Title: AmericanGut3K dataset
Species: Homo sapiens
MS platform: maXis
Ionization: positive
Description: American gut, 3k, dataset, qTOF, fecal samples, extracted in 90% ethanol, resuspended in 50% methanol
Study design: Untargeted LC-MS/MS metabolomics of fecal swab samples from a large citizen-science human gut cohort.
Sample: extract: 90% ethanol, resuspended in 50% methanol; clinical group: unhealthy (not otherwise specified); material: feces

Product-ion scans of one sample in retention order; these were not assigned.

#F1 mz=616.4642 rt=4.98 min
#mass|rel_int
616.4698|0.86
558.0134|0.54
477.9810|0.47
475.9905|0.61
455.9927|0.38
329.9646|0.48
317.0113|0.31
290.9266|0.40
289.9472|0.38
287.9506|0.45
248.9142|0.46
245.9401|1.00
243.9451|0.35
233.1703|0.33
225.9320|0.39
212.9163|0.72
210.9222|0.36
117.0900|0.52

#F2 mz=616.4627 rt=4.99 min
#mass|rel_int
616.4667|1.00
599.4292|0.25
558.0140|0.35
540.0018|0.78
393.9673|0.28
352.9430|0.24
331.9554|0.41
290.9319|0.25
289.9460|0.42
287.9471|0.37
267.9387|0.25
247.9318|0.28
246.9242|0.34
245.9384|0.38
243.9467|0.38
229.9200|0.32
227.9223|0.24
212.9150|0.24

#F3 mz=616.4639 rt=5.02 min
#mass|rel_int
616.4700|1.00
613.2734|0.26
599.4276|0.51
477.9878|0.42
393.9742|0.51
351.9575|0.31
349.9667|0.37
331.9537|0.40
329.9582|0.27
290.9275|0.30
287.9530|0.37
271.9332|0.28
247.9315|0.26
246.9188|0.33
245.9417|0.66
227.9270|0.40
212.9167|0.34
117.0953|0.71

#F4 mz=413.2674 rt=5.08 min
#mass|rel_int
413.2689|1.00
411.2787|0.07
411.1872|0.19
410.7593|0.06
409.1528|0.12
407.1195|0.05
401.6644|0.08
385.4404|0.05
373.1323|0.05
368.0956|0.07
365.1498|0.06
359.2843|0.05
351.1767|0.05
331.2200|0.05
233.1584|0.07
231.1336|0.06
187.1435|0.06
99.0832|0.05

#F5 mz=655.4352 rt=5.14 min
#mass|rel_int
655.4368|0.38
593.2666|0.05
390.2773|0.05
389.2679|0.84
373.2719|0.06
372.2630|0.29
371.2582|1.00
354.2508|0.04
353.2485|0.30
335.2338|0.07
326.2547|0.22
325.2536|0.42
270.9271|0.05
261.1718|0.05
241.1623|0.04
229.1730|0.08
199.1500|0.05
98.9859|0.09

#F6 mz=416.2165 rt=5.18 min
#mass|rel_int
416.2153|0.05
391.1440|0.03
135.0818|0.14
120.0900|0.10
119.0864|1.00
91.0551|0.02

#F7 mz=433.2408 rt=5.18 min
#mass|rel_int
428.1788|0.06
423.1773|0.09
416.2181|0.16
415.2139|0.30
412.1178|0.06
405.1654|0.10
391.1509|0.04
341.1410|0.05
282.1489|0.04
281.1431|0.12
258.9972|0.04
147.0671|0.06
136.9359|0.04
135.0821|0.46
129.0552|0.05
120.0889|0.08
119.0858|1.00
107.0875|0.12

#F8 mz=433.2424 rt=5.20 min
#mass|rel_int
417.2049|0.03
416.2165|0.10
415.2116|0.33
406.1676|0.05
405.1611|0.13
398.6595|0.04
391.1494|0.03
282.1472|0.03
281.1388|0.17
277.0064|0.03
258.9941|0.04
147.0666|0.07
135.0813|0.36
129.0538|0.06
120.0894|0.21
119.0860|1.00
111.0457|0.03
107.0841|0.06

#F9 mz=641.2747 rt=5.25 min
#mass|rel_int
641.2825|1.00
639.2981|0.27
598.8076|0.12
581.2567|0.35
521.2773|0.11
463.3016|0.10
461.2853|0.12
461.2050|0.10
459.2261|0.19
424.8748|0.15
405.1751|0.10
396.1466|0.09
395.1630|0.10
370.1486|0.11
343.1340|0.20
261.1820|0.14
200.1532|0.11
199.1411|0.14

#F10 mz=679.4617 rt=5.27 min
#mass|rel_int
679.4655|1.00
676.5174|0.04
675.4980|0.03
669.3962|0.04
663.4229|0.03
655.8065|0.03
518.1310|0.04
422.2673|0.04
397.1660|0.03
359.0292|0.03
357.1431|0.04
343.1310|0.08
322.1999|0.05
278.1223|0.03
267.0770|0.04
244.9771|0.03
133.0916|0.03
118.0769|0.03

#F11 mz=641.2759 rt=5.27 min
#mass|rel_int
641.2787|1.00
639.2977|0.32
582.2672|0.04
581.2575|0.13
579.2828|0.06
522.2269|0.03
521.2397|0.07
499.2493|0.04
498.0935|0.05
401.1823|0.07
270.0306|0.03
260.1770|0.04
257.1890|0.05
202.1378|0.03
199.1477|0.13
187.1526|0.03
171.1184|0.05
143.0820|0.05

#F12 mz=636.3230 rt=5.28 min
#mass|rel_int
636.3166|0.24
632.7643|0.17
581.2597|0.31
579.2819|0.56
559.2831|0.78
557.2825|0.20
437.2803|0.22
377.2401|0.20
320.1936|0.17
319.1980|0.30
319.1205|0.18
290.2135|0.19
259.1680|0.35
257.1939|0.31
199.1486|1.00
151.0781|0.17
143.0819|0.31
131.0871|0.19

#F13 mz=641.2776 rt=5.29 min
#mass|rel_int
641.2839|1.00
639.3466|0.08
639.2966|0.28
581.2581|0.38
580.2887|0.07
579.2864|0.21
521.2443|0.20
520.2631|0.09
519.2563|0.14
447.1472|0.07
400.2224|0.14
341.1767|0.11
259.1729|0.08
199.1482|0.23
145.0990|0.08
131.0874|0.10
130.0753|0.09
129.0708|0.09

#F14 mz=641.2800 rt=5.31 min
#mass|rel_int
641.2737|1.00
639.3058|0.72
639.2321|0.12
621.1947|0.12
581.2529|0.47
579.2554|0.17
521.2386|0.18
520.2579|0.12
519.2620|0.17
461.2061|0.11
459.2500|0.21
257.1904|0.15
199.1497|0.44
173.1303|0.11
157.1049|0.15
145.1031|0.16
131.0803|0.10
128.0639|0.10

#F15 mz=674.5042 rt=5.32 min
#mass|rel_int
674.5098|1.00
670.3909|0.11
657.4670|0.20
585.0498|0.11
571.3683|0.11
540.2566|0.13
519.2560|0.13
359.1347|0.15
337.1845|0.16
335.1673|0.13
292.7105|0.12
263.2304|0.12
233.1740|0.18
197.1479|0.13
175.1336|0.21
143.0932|0.13
133.0993|0.11
117.0930|0.58

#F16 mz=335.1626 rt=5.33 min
#mass|rel_int
335.1615|1.00
333.2007|0.06
328.0744|0.05
312.7675|0.09
295.2473|0.04
280.2433|0.04
277.1342|0.05
257.1744|0.05
257.1142|0.06
256.2352|0.04
240.1310|0.06
227.2043|0.04
200.0697|0.05
199.1815|0.03
197.1635|0.08
184.0891|0.04
151.1128|0.07
103.0725|0.05

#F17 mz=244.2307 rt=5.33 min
#mass|rel_int
244.2286|1.00
242.2827|0.06
227.1988|0.15
227.0878|0.07
226.2234|0.16
210.0259|0.10
202.1116|0.09
170.9590|0.05
133.0972|0.10
123.1177|0.17
117.0716|0.08
81.0663|0.06

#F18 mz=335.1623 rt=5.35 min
#mass|rel_int
335.1642|1.00
333.3789|0.04
333.3252|0.04
333.1710|0.08
333.1298|0.05
311.1538|0.04
305.1154|0.06
301.2245|0.07
289.0323|0.10
227.2025|0.11
200.0894|0.07
193.1572|0.06
191.1477|0.06
170.1955|0.06
170.1109|0.05
133.0926|0.05
125.1293|0.06
109.9726|0.08

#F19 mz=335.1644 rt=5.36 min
#mass|rel_int
335.1614|1.00
323.1468|0.13
319.2077|0.08
291.1976|0.07
279.2208|0.06
273.2249|0.06
272.1553|0.06
249.1803|0.08
222.9382|0.07
211.2360|0.07
197.9716|0.06
174.1045|0.07
163.0215|0.07
148.0811|0.07
147.1151|0.10
103.0742|0.06
95.0856|0.07
91.0486|0.06

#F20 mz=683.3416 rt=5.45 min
#mass|rel_int
681.3422|0.12
681.3103|0.11
680.4582|0.11
680.0630|0.11
679.4439|0.08
642.4496|0.08
376.1631|0.12
374.1638|0.08
371.1639|0.53
358.1501|0.14
357.1465|1.00
357.0974|0.08
335.1705|0.13
296.1774|0.09
253.1078|0.07
239.0121|0.07
221.1356|0.09
185.1338|0.14

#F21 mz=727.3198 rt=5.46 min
#mass|rel_int
727.3210|0.85
725.3295|1.00
724.3969|0.14
703.3082|0.15
668.2880|0.08
667.2891|0.15
665.3062|0.18
605.2989|0.20
488.2397|0.10
487.2273|0.12
367.1870|0.09
285.1877|0.11
251.0982|0.09
225.1690|0.18
225.1312|0.08
184.1129|0.08
135.0847|0.09
133.0994|0.09

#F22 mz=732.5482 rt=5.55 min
#mass|rel_int
732.5524|1.00
729.6998|0.33
716.5183|0.42
715.5196|0.48
599.1353|0.29
566.1267|0.27
453.2381|0.27
419.1824|0.29
403.1074|0.25
347.2630|0.24
346.9546|0.33
339.1893|0.28
315.1901|0.31
312.2123|0.27
279.2036|0.26
237.9874|0.30
233.1772|0.27
199.1430|0.26

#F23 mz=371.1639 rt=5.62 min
#mass|rel_int
371.1651|1.00
369.1927|0.03
364.2179|0.04
346.2194|0.03
328.2033|0.09
312.1891|0.03
275.2435|0.06
255.1250|0.04
231.0907|0.04
225.9411|0.04
212.9192|0.03
205.1900|0.05
185.1350|0.05
183.9727|0.04
175.1376|0.04
153.0884|0.05
109.1067|0.03
95.0850|0.06

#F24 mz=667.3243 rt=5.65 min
#mass|rel_int
667.3292|1.00
665.3146|0.20
664.3616|0.13
609.2986|0.24
607.3064|0.12
588.2998|0.09
587.3091|0.20
549.2700|0.09
547.2967|0.10
528.2963|0.07
489.2349|0.07
429.2162|0.08
347.2129|0.08
340.2874|0.08
287.1980|0.13
227.1819|0.22
159.1189|0.10
119.0853|0.09

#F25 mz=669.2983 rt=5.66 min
#mass|rel_int
667.3237|1.00
665.7891|0.15
617.2180|0.12
610.2933|0.15
609.2969|0.41
608.3120|0.14
607.3065|0.36
586.0716|0.14
549.2614|0.15
547.2864|0.23
489.2496|0.14
427.2517|0.14
359.2265|0.20
287.2007|0.14
227.1821|0.14
225.1678|0.15
171.1178|0.17
119.0899|0.18

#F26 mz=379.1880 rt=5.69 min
#mass|rel_int
379.1913|1.00
377.2112|0.05
377.1578|0.05
359.2185|0.06
325.3789|0.06
310.0357|0.04
293.1185|0.05
279.7393|0.08
273.8240|0.05
251.1186|0.10
239.1505|0.05
237.1832|0.05
233.1284|0.06
217.0778|0.05
181.1196|0.09
141.1680|0.07
121.1027|0.06
97.0653|0.05

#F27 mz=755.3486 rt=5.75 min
#mass|rel_int
755.3559|1.00
753.4355|0.10
753.3751|0.39
753.3520|0.34
733.5856|0.10
733.3134|0.14
731.3232|0.12
713.3208|0.11
695.3248|0.24
633.3144|0.13
575.2739|0.15
573.3104|0.12
456.2453|0.10
437.2039|0.11
298.8402|0.10
254.2056|0.12
131.0867|0.13
129.0713|0.14

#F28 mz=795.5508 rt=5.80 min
#mass|rel_int
795.5394|1.00
792.5308|0.05
741.0650|0.07
735.3556|0.13
624.7037|0.05
559.7823|0.05
511.1879|0.08
485.3178|0.06
469.1387|0.08
459.8649|0.06
379.1079|0.05
373.1600|0.06
371.1552|0.08
234.1759|0.06
190.1195|0.05
187.1488|0.05
140.0728|0.05
87.0436|0.06

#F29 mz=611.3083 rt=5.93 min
#mass|rel_int
611.3038|1.00
609.3251|0.65
552.2877|0.14
551.2812|0.23
549.3085|0.12
492.2660|0.11
491.2617|0.08
490.2821|0.08
489.2813|0.09
432.2552|0.07
431.2343|0.13
371.2167|0.20
369.2421|0.05
311.1992|0.06
230.1976|0.07
221.0754|0.05
108.0928|0.05
87.0449|0.13

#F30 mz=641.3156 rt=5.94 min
#mass|rel_int
641.3132|1.00
639.4385|0.24
639.3439|0.14
593.3428|0.12
582.2996|0.15
581.3041|0.21
578.3655|0.14
561.4023|0.25
559.0086|0.12
461.2566|0.13
385.1697|0.17
303.1870|0.14
297.2390|0.26
296.8375|0.11
232.1351|0.12
152.1546|0.11
94.0534|0.12
89.0618|0.11

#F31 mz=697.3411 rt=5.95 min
#mass|rel_int
697.3473|1.00
695.3644|0.43
694.3549|0.12
639.2967|0.15
638.3181|0.12
579.3138|0.12
575.2886|0.13
517.2827|0.23
515.2634|0.14
458.2447|0.14
457.2578|0.24
328.7545|0.13
303.1137|0.11
297.1143|0.13
173.1350|0.12
172.1690|0.16
169.0597|0.15
89.0641|0.16

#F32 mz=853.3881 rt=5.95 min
#mass|rel_int
805.3587|0.39
793.3425|0.97
733.3058|0.54
719.1335|0.39
489.2766|0.43
439.2200|1.00
381.2246|0.49
380.2090|0.46
267.1694|0.41
265.1889|0.42
233.1375|0.47
226.1733|0.39
197.1256|0.77
197.0996|0.42
185.1306|0.41
172.0881|0.42
116.8999|0.52
105.0710|0.59

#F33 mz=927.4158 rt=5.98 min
#mass|rel_int
927.4205|1.00
925.4304|0.66
925.2147|0.08
924.4418|0.16
923.4373|0.13
868.4058|0.09
866.4294|0.10
865.4222|0.21
826.5594|0.12
808.3903|0.08
805.3985|0.09
747.3708|0.10
724.1375|0.07
687.3408|0.15
628.3161|0.12
571.0549|0.07
505.2847|0.09
385.1745|0.08

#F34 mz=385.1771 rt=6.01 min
#mass|rel_int
385.1798|1.00
383.2809|0.04
373.0633|0.06
361.2176|0.04
360.2435|0.08
343.2184|0.06
342.2148|0.07
338.3091|0.05
255.1007|0.04
237.1852|0.05
235.8325|0.06
227.1239|0.05
210.0647|0.04
161.1339|0.05
134.1083|0.05
133.0649|0.06
124.0397|0.07
117.0805|0.05

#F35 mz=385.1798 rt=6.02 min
#mass|rel_int
385.1829|1.00
383.2588|0.03
361.2320|0.05
295.1691|0.03
256.1376|0.05
225.1564|0.03
205.1914|0.04
197.9798|0.03
172.0163|0.03
171.0137|0.04
162.1008|0.05
141.0746|0.04
135.0964|0.05
87.0451|0.03

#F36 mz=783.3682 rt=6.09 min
#mass|rel_int
783.3785|0.99
781.4033|1.00
781.3474|0.32
779.3698|0.25
742.3552|0.14
741.3445|0.13
725.3688|0.20
724.3823|0.21
723.3578|0.44
719.3649|0.21
661.3607|0.21
603.3135|0.19
542.3113|0.18
291.2350|0.14
253.2081|0.20
225.1704|0.19
175.0996|0.15
133.0871|0.21

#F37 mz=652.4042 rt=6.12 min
#mass|rel_int
652.3987|1.00
650.7518|0.33
647.3933|0.14
647.0563|0.18
451.2375|0.13
333.2127|0.13
291.2300|0.18
276.1593|0.16
247.2041|0.46
221.1402|0.13
188.1019|0.25
177.1136|0.26
175.0996|0.13
165.0932|0.17
144.0778|0.23
133.0870|0.58
102.0686|0.13
89.0614|0.39

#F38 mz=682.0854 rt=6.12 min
#mass|rel_int
682.0853|0.86
680.4363|0.49
680.1021|0.57
679.4454|0.32
676.4002|0.22
451.2409|0.23
407.2001|0.46
291.2364|0.25
283.1760|0.21
265.1435|0.21
247.2070|0.39
188.1004|0.18
177.1116|0.98
166.0892|0.40
133.0849|0.61
117.0930|0.26
89.0619|1.00
85.1029|0.49

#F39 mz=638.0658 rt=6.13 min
#mass|rel_int
638.0670|0.52
636.4047|0.50
636.0731|1.00
631.0659|0.19
630.7407|0.29
407.2056|0.20
291.2313|0.23
254.1459|0.25
247.2013|0.41
221.1395|0.27
210.1129|0.30
177.1145|0.45
165.0919|0.30
144.0780|0.17
133.0875|0.93
121.0658|0.40
89.0608|0.97
85.1023|0.41

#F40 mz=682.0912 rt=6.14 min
#mass|rel_int
682.0865|1.00
680.4359|0.42
680.1022|0.47
678.7926|0.15
407.2019|0.14
385.1745|0.14
377.2499|0.18
363.1809|0.14
317.7198|0.13
247.2062|0.31
221.1397|0.16
177.1116|0.32
166.0899|0.28
144.0785|0.18
133.0871|0.62
131.0700|0.18
124.0818|0.18
89.0612|0.60

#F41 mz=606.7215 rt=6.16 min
#mass|rel_int
606.7251|0.33
602.7012|0.25
601.0493|0.31
495.2628|0.25
451.2302|0.29
407.2018|0.24
291.2348|0.27
247.2060|0.58
221.1396|0.42
188.1034|0.29
177.1126|0.60
146.0951|0.24
144.0796|0.29
133.0859|0.86
121.0648|0.36
89.0610|1.00
87.0451|0.31
85.1021|0.40

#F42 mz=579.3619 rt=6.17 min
#mass|rel_int
579.3579|0.70
577.3755|0.59
495.2592|0.26
355.2278|0.28
333.2154|0.33
291.2324|0.35
247.2042|0.36
221.1407|0.47
210.1196|0.43
199.1247|0.41
188.1035|0.26
177.1136|0.74
144.0777|0.35
133.0869|0.79
127.1505|0.44
121.0667|0.40
89.0602|1.00
85.1028|0.92

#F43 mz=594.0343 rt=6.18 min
#mass|rel_int
594.0319|0.41
592.3816|0.19
592.0474|0.36
333.2167|0.23
291.2332|0.29
276.1595|0.20
247.2059|0.34
232.1341|0.25
221.1408|0.33
210.1170|0.24
188.1040|0.39
177.1127|0.44
166.0910|0.27
155.0997|0.21
133.0875|1.00
127.1492|0.20
89.0607|0.97
85.1019|0.20

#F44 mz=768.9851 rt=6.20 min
#mass|rel_int
768.9828|1.00
767.0109|0.48
766.5081|0.60
760.4736|0.08
758.4938|0.06
757.9896|0.10
291.2329|0.07
265.1661|0.09
247.2054|0.16
243.1535|0.05
221.1392|0.07
199.1222|0.06
177.1138|0.17
133.0868|0.28
127.1493|0.05
121.0668|0.06
89.0605|0.28
87.0463|0.05

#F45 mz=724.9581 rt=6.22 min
#mass|rel_int
724.9576|1.00
722.9818|0.32
722.4779|0.49
716.9441|0.08
716.4374|0.08
714.9677|0.08
714.4647|0.06
713.9627|0.07
451.2317|0.06
291.2329|0.09
247.2056|0.13
221.1369|0.06
177.1115|0.18
165.0896|0.07
133.0864|0.29
121.0642|0.06
89.0606|0.19
87.0450|0.06

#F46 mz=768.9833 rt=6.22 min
#mass|rel_int
768.9874|1.00
767.0103|0.46
766.5109|0.42
761.4708|0.06
760.4738|0.07
758.4916|0.06
757.9907|0.07
451.2329|0.12
407.2028|0.08
291.2321|0.18
248.2119|0.07
247.2021|0.17
221.1406|0.06
177.1145|0.09
133.0854|0.33
121.0662|0.14
89.0612|0.24
87.0450|0.08

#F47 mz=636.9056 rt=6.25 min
#mass|rel_int
636.9046|1.00
635.3424|0.10
634.9288|0.26
634.4311|0.32
629.4009|0.09
628.8945|0.10
628.3969|0.29
626.4167|0.20
291.2340|0.12
247.2057|0.23
243.1516|0.09
221.1392|0.12
177.1124|0.33
165.0917|0.09
133.0871|0.38
121.0657|0.13
89.0609|0.33
85.1024|0.09

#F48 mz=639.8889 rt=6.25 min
#mass|rel_int
639.8873|1.00
637.9124|0.18
637.4068|0.35
637.3589|0.09
636.9051|0.64
628.8995|0.09
565.8226|0.08
451.2310|0.08
291.2324|0.09
247.2064|0.13
221.1371|0.09
199.1295|0.06
177.1124|0.18
165.0910|0.07
144.0773|0.08
133.0871|0.23
89.0617|0.22
85.1042|0.09

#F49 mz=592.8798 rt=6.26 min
#mass|rel_int
592.8788|1.00
590.9137|0.20
590.4081|0.29
584.8699|0.21
584.3689|0.36
582.3933|0.22
581.8854|0.25
291.2345|0.32
247.2072|0.19
221.1402|0.18
177.1122|0.28
166.0939|0.13
165.0919|0.16
133.0869|0.71
121.0642|0.27
89.0599|0.41
87.0456|0.16
80.0566|0.15

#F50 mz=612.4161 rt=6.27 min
#mass|rel_int
612.4102|1.00
610.0255|0.36
609.3246|0.35
606.8840|0.43
606.3813|0.64
604.4102|0.29
603.9073|0.68
543.3114|0.24
540.8275|0.40
247.2094|0.39
232.1318|0.28
227.2022|0.51
221.1396|0.31
177.1122|0.43
144.0773|0.33
133.0880|0.95
89.0607|0.79
87.0460|0.27

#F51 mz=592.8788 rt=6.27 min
#mass|rel_int
592.8779|1.00
590.9016|0.15
590.4070|0.14
584.8649|0.28
584.3644|0.39
582.3909|0.24
521.3023|0.14
518.8190|0.14
291.2308|0.18
247.2059|0.22
221.1416|0.18
199.1249|0.12
177.1141|0.25
165.0907|0.13
133.0885|0.52
121.0667|0.19
89.0619|0.44
85.1022|0.16

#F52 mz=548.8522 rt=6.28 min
#mass|rel_int
548.8569|0.72
540.8407|0.26
540.3446|0.46
538.3586|0.21
537.8633|0.23
474.7933|0.24
471.2986|0.23
291.2360|0.55
247.2087|0.29
210.1172|0.17
188.1020|0.18
177.1135|0.44
155.1022|0.24
133.0872|1.00
127.1494|0.23
121.0661|0.30
89.0606|0.61
85.1016|0.37

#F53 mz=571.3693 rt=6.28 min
#mass|rel_int
571.3622|0.54
568.3867|0.29
563.3599|0.22
562.8502|0.30
562.3459|0.30
560.3780|0.28
559.8759|0.19
499.2847|0.24
291.2301|0.36
247.2055|0.34
227.2059|0.27
221.1394|0.42
199.1308|0.21
177.1123|0.70
133.0869|1.00
127.1514|0.18
89.0608|0.50
85.1032|0.30

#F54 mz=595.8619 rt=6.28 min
#mass|rel_int
595.8583|1.00
593.8862|0.17
593.3784|0.23
592.8776|0.37
584.3620|0.15
407.2030|0.08
333.2177|0.08
291.2334|0.14
254.1434|0.09
247.2094|0.08
221.1382|0.08
177.1112|0.17
147.0814|0.11
144.0834|0.07
133.0854|0.27
121.0635|0.08
89.0610|0.17
85.1040|0.13

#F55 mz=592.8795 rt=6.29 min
#mass|rel_int
592.8798|1.00
590.9017|0.15
590.4092|0.16
584.8665|0.22
584.3705|0.21
582.8914|0.15
582.3890|0.26
581.8771|0.12
451.2284|0.15
407.2082|0.13
291.2367|0.14
247.2049|0.11
221.1400|0.13
177.1105|0.31
165.0889|0.19
133.0872|0.59
121.0676|0.17
89.0606|0.41

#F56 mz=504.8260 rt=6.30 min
#mass|rel_int
504.8228|0.54
496.3052|0.41
494.3379|0.35
493.8376|0.30
433.7453|0.30
433.2456|0.25
363.1757|0.33
291.2306|0.33
247.2037|0.30
232.1346|0.31
210.1163|0.52
188.1049|0.51
177.1104|0.21
165.0904|0.25
133.0874|1.00
127.1482|0.45
89.0607|0.65
85.1021|0.35

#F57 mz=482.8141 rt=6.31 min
#mass|rel_int
482.8186|0.38
481.2644|0.41
474.8042|0.39
471.8294|0.35
411.2383|0.35
349.1837|0.32
332.2810|0.27
291.2373|0.35
247.2047|0.33
227.2017|0.30
209.1239|0.30
188.1030|0.59
177.1086|0.68
144.0765|0.25
133.0867|0.86
107.0731|0.26
89.0616|1.00
85.1007|0.83

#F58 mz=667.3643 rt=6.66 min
#mass|rel_int
667.3710|1.00
665.3798|0.14
664.3707|0.05
658.9057|0.04
608.3536|0.10
607.3492|0.22
550.3336|0.04
548.3338|0.05
547.3286|0.12
487.2930|0.09
485.2849|0.04
367.2661|0.06
325.2737|0.04
215.1803|0.05
203.0448|0.04
155.1003|0.04
133.0898|0.06
119.0899|0.04

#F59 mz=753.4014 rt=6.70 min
#mass|rel_int
753.4014|1.00
751.5229|0.24
751.4222|0.36
750.4869|0.05
695.4394|0.06
694.3932|0.09
693.3867|0.21
639.3168|0.04
633.3843|0.05
631.3641|0.07
573.3411|0.20
571.3649|0.10
513.3147|0.15
513.2621|0.05
453.2921|0.07
262.1340|0.04
149.1338|0.04
133.0853|0.04

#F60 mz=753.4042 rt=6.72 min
#mass|rel_int
753.4051|1.00
751.5132|0.15
751.4200|0.36
750.7594|0.06
750.4019|0.05
694.3813|0.10
693.3906|0.15
692.3960|0.06
661.7753|0.06
633.3555|0.12
631.3818|0.09
573.3356|0.12
570.3446|0.05
513.3140|0.09
453.3015|0.11
393.2771|0.06
325.2788|0.05
119.0876|0.06
